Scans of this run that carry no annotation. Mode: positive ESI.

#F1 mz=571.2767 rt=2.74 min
  86.0560 [0.12]
  113.0522 [0.14]
  127.0518 [0.12]
  135.0269 [0.13]
  145.0461 [0.12]
  152.0522 [1.00]
  175.1097 [0.11]
  183.1441 [0.13]
  189.0827 [0.30]
  215.1333 [0.12]
  225.0815 [0.18]
  236.1262 [0.13]
  272.1574 [0.15]
  286.1355 [0.38]
  290.0832 [0.12]
  291.1744 [0.13]
  323.0619 [0.14]
  333.6681 [0.12]
  341.1843 [0.15]
  394.1331 [0.13]
  396.2299 [0.18]
  427.2278 [0.12]
  444.7092 [0.13]
  456.2089 [0.13]
  521.7440 [0.34]
  547.2754 [0.12]
  569.1841 [0.13]
  569.2903 [0.49]

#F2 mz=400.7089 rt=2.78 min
  86.0543 [0.29]
  127.0805 [0.43]
  128.0634 [0.27]
  128.0847 [0.23]
  129.0607 [0.17]
  141.0621 [0.24]
  143.0761 [0.51]
  145.0613 [0.17]
  145.0942 [0.26]
  152.1957 [0.18]
  155.0785 [0.40]
  173.0885 [0.41]
  177.0963 [0.18]
  225.1175 [0.29]
  229.1156 [1.00]
  230.1155 [0.24]
  240.1442 [0.19]
  242.1457 [0.22]
  256.1587 [0.26]
  258.1033 [0.29]
  260.1552 [0.27]
  272.1183 [0.20]
  284.1590 [0.22]
  317.1804 [0.30]
  324.1582 [0.19]
  339.1959 [0.28]
  353.2125 [0.25]
  357.1895 [0.19]

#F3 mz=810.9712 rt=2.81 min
  84.9322 [0.17]
  112.0441 [0.19]
  152.0519 [0.19]
  168.0612 [0.25]
  170.0798 [0.26]
  171.0822 [0.18]
  179.1630 [0.20]
  186.0721 [0.29]
  188.0908 [0.51]
  189.0930 [0.29]
  204.0835 [0.29]
  218.0627 [0.36]
  236.0682 [0.17]
  277.1155 [0.17]
  405.1523 [0.30]
  405.1848 [0.18]
  406.1513 [0.27]
  421.1467 [0.59]
  422.1473 [0.22]
  443.2267 [0.18]
  536.6507 [0.21]
  569.2936 [0.17]
  608.2244 [1.00]
  609.2286 [0.22]
  624.2981 [0.36]
  625.3030 [0.24]
  747.3490 [0.17]
  778.2847 [0.21]

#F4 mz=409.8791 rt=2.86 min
  87.0541 [0.63]
  102.0502 [0.59]
  110.0651 [0.68]
  115.0841 [0.41]
  120.0831 [0.45]
  127.0817 [0.92]
  143.0785 [0.46]
  155.0775 [0.44]
  167.0913 [0.94]
  171.0737 [0.98]
  178.0569 [0.59]
  183.1460 [1.00]
  187.1121 [0.32]
  189.1215 [0.33]
  195.0828 [0.81]
  196.0911 [0.38]
  237.1311 [0.53]
  252.1161 [0.45]
  269.1620 [0.52]
  274.1573 [0.41]
  286.1458 [0.45]
  295.1535 [0.33]
  312.1652 [0.38]
  353.2174 [0.46]
  366.1540 [0.35]
  369.1913 [0.32]
  381.2246 [0.42]
  382.2149 [0.42]

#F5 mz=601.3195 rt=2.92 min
  84.0752 [0.17]
  99.0844 [0.16]
  102.0508 [0.28]
  110.0680 [0.17]
  120.0718 [0.16]
  129.1004 [0.28]
  136.0667 [0.21]
  158.0936 [0.21]
  169.0603 [0.15]
  189.0847 [0.17]
  195.0728 [0.15]
  199.1063 [0.23]
  209.0905 [0.22]
  211.1415 [0.21]
  217.1161 [1.00]
  245.1429 [0.15]
  254.1283 [0.15]
  256.1653 [0.57]
  261.1446 [0.21]
  286.1374 [0.20]
  300.1231 [0.15]
  336.1607 [0.15]
  340.1011 [0.15]
  358.1975 [0.21]
  365.1862 [0.25]
  370.0801 [0.16]
  385.2071 [0.35]
  601.3163 [0.17]

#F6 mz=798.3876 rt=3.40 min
  86.0904 [0.14]
  130.0836 [0.12]
  155.0810 [0.16]
  169.1352 [0.13]
  183.1453 [0.14]
  197.1271 [0.24]
  204.0831 [0.23]
  211.1439 [0.29]
  212.1478 [0.12]
  227.1114 [0.19]
  228.0230 [0.13]
  261.1516 [0.12]
  266.1928 [0.12]
  305.0561 [0.12]
  312.1487 [0.16]
  316.1733 [0.15]
  358.1968 [1.00]
  359.2916 [0.16]
  441.1992 [0.41]
  452.1563 [0.15]
  459.6818 [0.12]
  538.2546 [0.25]
  538.3178 [0.13]
  623.3514 [0.17]
  657.2867 [0.12]
  703.4528 [0.16]
  794.3585 [0.13]
  795.2913 [0.15]

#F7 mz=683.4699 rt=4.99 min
  79.0468 [0.05]
  116.0308 [0.06]
  118.0654 [0.04]
  221.1120 [0.05]
  227.0963 [0.04]
  235.1134 [0.04]
  255.2385 [0.04]
  269.1066 [0.04]
  292.9447 [0.04]
  311.9213 [0.05]
  333.2111 [0.05]
  334.0426 [0.05]
  335.2192 [0.05]
  343.3456 [0.05]
  349.1974 [0.04]
  351.2148 [0.13]
  353.2297 [1.00]
  354.2298 [0.21]
  355.2431 [0.06]
  358.1394 [0.04]
  375.2219 [0.04]
  387.2106 [0.06]
  391.1674 [0.04]
  486.1567 [0.06]
  522.2570 [0.04]
  537.1349 [0.06]
  537.2267 [0.04]
  539.3021 [0.05]

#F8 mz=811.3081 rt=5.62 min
  112.0442 [0.04]
  120.9820 [0.04]
  179.0168 [0.03]
  184.0703 [0.03]
  201.0820 [0.03]
  229.1559 [0.04]
  231.0346 [0.04]
  266.1506 [0.03]
  304.2939 [0.03]
  319.1245 [0.03]
  332.2394 [0.03]
  336.2698 [0.03]
  393.8574 [0.03]
  401.0462 [0.03]
  409.1630 [0.05]
  411.1811 [0.03]
  425.1358 [1.00]
  425.3108 [0.03]
  426.1389 [0.29]
  427.1389 [0.22]
  428.1354 [0.07]
  429.7178 [0.04]
  443.9597 [0.03]
  542.1496 [0.03]
  614.1198 [0.03]
  673.1749 [0.03]
  675.1362 [0.03]
  685.7869 [0.04]

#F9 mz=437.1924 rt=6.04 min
  105.0630 [0.08]
  111.0721 [0.09]
  120.0808 [0.10]
  121.0543 [0.11]
  123.1102 [0.11]
  136.0873 [0.09]
  171.0902 [0.09]
  188.9359 [0.09]
  189.0425 [0.13]
  196.0346 [0.08]
  205.0708 [0.10]
  210.1808 [0.10]
  251.1174 [0.08]
  257.0426 [0.09]
  275.1241 [0.10]
  297.1311 [0.12]
  297.2819 [0.08]
  301.0537 [0.08]
  321.2055 [0.11]
  329.1742 [0.08]
  349.9225 [0.08]
  373.1420 [0.10]
  389.2751 [0.09]
  395.1211 [0.11]
  399.0625 [0.09]
  403.2590 [0.09]
  409.0438 [0.11]
  437.1939 [1.00]

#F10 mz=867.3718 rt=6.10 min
  437.1927 [0.03]
  453.1677 [1.00]
  454.1697 [0.30]
  455.1685 [0.12]
  456.1729 [0.02]

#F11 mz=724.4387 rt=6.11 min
  111.1097 [0.04]
  119.0806 [0.08]
  154.0455 [0.05]
  169.0679 [0.04]
  182.0751 [0.05]
  184.0709 [0.04]
  246.1552 [0.04]
  258.1079 [0.04]
  311.0652 [0.04]
  313.3175 [0.04]
  316.1342 [0.04]
  356.2346 [0.05]
  400.3019 [0.04]
  424.2750 [0.04]
  426.2796 [0.05]
  436.3081 [0.04]
  436.4232 [0.05]
  437.1212 [0.04]
  437.1909 [1.00]
  438.1959 [0.40]
  439.1957 [0.10]
  453.1622 [0.05]
  455.1707 [0.04]
  519.2901 [0.04]
  571.1188 [0.05]
  579.5128 [0.07]
  586.3231 [0.04]
  600.6912 [0.04]

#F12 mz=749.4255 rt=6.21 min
  119.0764 [0.07]
  135.0734 [0.09]
  168.1155 [0.06]
  182.0457 [0.07]
  199.1137 [0.08]
  201.1216 [0.06]
  225.1057 [0.06]
  226.1747 [0.09]
  273.9777 [0.06]
  335.2646 [0.06]
  337.2585 [0.07]
  338.1572 [0.07]
  421.9034 [0.06]
  437.1930 [1.00]
  438.1971 [0.44]
  438.5274 [0.06]
  458.2765 [0.06]
  463.3501 [0.06]
  523.1843 [0.07]
  532.2533 [0.06]
  575.4941 [0.15]
  593.2946 [0.08]
  601.7055 [0.07]
  605.5372 [0.06]
  612.0921 [0.07]
  635.1744 [0.06]
  653.0554 [0.07]
  677.0023 [0.06]

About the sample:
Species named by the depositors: Homo sapiens
Acquired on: maXis
Study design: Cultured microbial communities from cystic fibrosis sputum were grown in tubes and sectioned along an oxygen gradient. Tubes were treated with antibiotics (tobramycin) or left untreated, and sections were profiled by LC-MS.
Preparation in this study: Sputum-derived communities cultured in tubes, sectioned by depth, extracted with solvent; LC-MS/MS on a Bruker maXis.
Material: sputum culture section
Data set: 3D WinCF Tubes
